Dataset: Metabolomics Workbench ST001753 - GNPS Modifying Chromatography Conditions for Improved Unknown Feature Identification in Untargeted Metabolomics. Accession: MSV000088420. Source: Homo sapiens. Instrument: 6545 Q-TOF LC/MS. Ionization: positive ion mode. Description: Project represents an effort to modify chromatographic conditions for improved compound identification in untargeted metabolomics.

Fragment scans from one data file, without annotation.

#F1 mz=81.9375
40.9883   46.3
53.0389   42.5
67.0406   100.0

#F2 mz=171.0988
53.9499   55.5
55.0552   58.2
55.0816   3.2
68.9330   15.3
69.0591   45.5
70.9425   44.2
83.0622   17.9
93.9751   60.1
94.0105   6.2
94.9738   100.0
96.9391   49.3
97.9376   34.9
98.9580   11.1
122.9509   43.3
143.1083   2.1

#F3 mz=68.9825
40.9867   26.1
41.0395   46.3
41.0602   2.6
42.0344   100.0
42.1799   4.6

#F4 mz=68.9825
40.9869   100.0
41.0391   77.7
42.0352   68.8
49.9867   8.3

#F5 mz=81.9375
55.9338   100.0
55.9549   6.3

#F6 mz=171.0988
53.9472   58.2
53.9750   3.2
59.9303   8.9
94.9771   48.2
96.9363   56.7
97.9723   14.0
98.9624   20.2
100.9913   100.0
101.0419   5.1
122.9190   7.0
124.8944   40.3
128.0256   17.4
152.9017   36.4

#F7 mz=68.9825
41.0387   68.3
42.0332   17.3
43.0549   100.0
43.0764   7.9
68.9818   17.8

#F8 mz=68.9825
40.4934   86.4
41.0121   16.1
41.0377   53.9
42.0343   91.7
52.0181   34.3
55.9340   100.0

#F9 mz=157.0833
52.9476   8.7
67.9347   5.3
70.9391   6.0
71.0593   4.8
71.0841   20.8
72.9841   18.1
74.9288   28.2
82.9600   20.4
83.9286   41.0
84.9091   10.8
96.9372   100.0
100.9310   25.7
113.9965   5.6
115.9371   12.9
117.0529   4.6
120.9525   19.6
125.9174   5.8
138.9534   29.4

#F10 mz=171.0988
52.9473   40.9
55.0546   100.0
55.9813   48.0
79.9511   34.4
93.9759   15.3
96.9369   35.5
97.9383   34.8
102.1253   6.0
122.9686   16.0
123.0934   39.2
124.9196   30.1
124.9555   23.7
139.8891   19.2
141.1502   4.9

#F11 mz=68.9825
40.4939   6.9
40.7025   3.9
42.0341   100.0
42.0578   5.2
65.9668   20.1

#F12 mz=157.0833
51.9398   35.8
52.9483   69.8
53.9472   21.7
56.0500   24.6
64.9499   20.9
72.9572   13.5
72.9855   7.3
80.9450   36.0
81.0030   7.3
93.0572   5.9
96.9378   32.7
100.9335   13.0
100.9507   21.5
112.9509   25.9
116.9778   9.1
138.9503   100.0
138.9840   5.3

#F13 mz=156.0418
51.9405   50.9
56.9432   55.7
67.9360   65.3
67.9645   3.8
69.0695   28.5
70.9393   11.5
83.9301   21.9
84.1121   8.3
114.9470   100.0
114.9929   28.3
156.0403   64.9

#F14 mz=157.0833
51.9400   46.5
52.9479   66.2
52.9698   2.8
53.9391   6.8
65.9427   3.2
67.0551   22.9
67.9360   47.6
68.9421   25.6
72.0435   18.2
78.9836   25.4
83.9298   100.0
83.9654   2.5
96.9354   15.7
97.9376   28.8
98.9601   30.4
112.9007   26.0
120.9489   9.2
138.9492   54.2

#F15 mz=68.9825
40.4929   73.6
42.0350   100.0
55.9444   7.4

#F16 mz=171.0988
43.0182   22.1
51.9389   21.9
52.9476   89.5
53.9494   13.4
54.9382   55.5
72.0420   26.7
82.9396   13.4
92.9659   55.5
92.9873   4.7
93.9684   100.0
94.9768   31.7
96.9371   42.3
97.9416   39.2
128.0501   58.0
132.9032   29.2
139.8838   12.1
142.8940   13.2

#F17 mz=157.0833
51.9388   18.9
52.0732   5.4
52.9471   100.0
56.9399   12.2
61.0397   29.0
67.9355   64.5
69.9325   9.1
72.9866   12.8
83.9309   43.5
84.9380   41.2
92.9645   8.6
94.0657   59.9
96.9399   43.7
100.9300   9.5
112.0741   25.5
112.8990   22.7
138.9514   81.6

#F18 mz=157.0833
51.9398   87.6
52.9491   21.1
70.9427   41.9
72.9838   8.6
83.9290   100.0
83.9559   3.0
84.0043   4.2
84.9277   43.1
86.0590   3.0
87.9404   15.4
88.9823   36.5
92.9661   15.7
96.9374   12.5
97.1009   8.9
116.9763   11.2
138.9484   64.8

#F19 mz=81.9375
55.0558   100.0

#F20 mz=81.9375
40.9847   8.3
41.0546   44.8
53.0379   18.8
54.0347   100.0
54.0601   5.3
55.0410   22.6
67.0405   24.5

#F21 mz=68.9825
42.0339   100.0
68.9808   7.2

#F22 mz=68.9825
41.0380   17.8
42.0348   100.0
65.9644   37.9

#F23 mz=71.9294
42.0350   37.1
44.0496   100.0
44.0743   4.0
55.0533   41.9
55.9346   44.6
55.9568   32.4
56.0497   40.7
56.1137   2.7
57.0573   30.7
71.9288   49.2

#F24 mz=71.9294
42.0337   40.9
42.7667   4.6
44.0493   8.8
55.0537   59.8
55.9345   100.0
55.9575   76.9
56.0495   42.5
57.0581   62.0
71.9294   51.5

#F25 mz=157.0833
52.9467   36.6
62.9267   12.4
72.9365   33.6
74.9332   13.1
80.9436   12.0
83.9292   40.3
87.0211   36.4
96.9362   100.0
97.0960   8.9
113.0298   31.6
117.0834   5.4
138.9485   23.0

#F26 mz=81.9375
62.9700   71.4
65.9400   20.3
66.0445   61.0
81.9373   100.0

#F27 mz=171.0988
54.9465   7.4
67.9636   100.0
68.0041   4.8
69.0702   45.3
69.9415   28.5
92.9639   14.1
94.9734   15.7
96.9189   49.1
97.9327   12.4
120.9522   20.5
124.8929   8.4
124.9165   23.9
152.8985   15.7
158.9262   16.7

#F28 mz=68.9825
40.9876   21.2
41.0385   100.0

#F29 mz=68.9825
40.4948   40.4
40.9876   74.7
41.0383   100.0
52.9415   48.9
55.9341   20.5
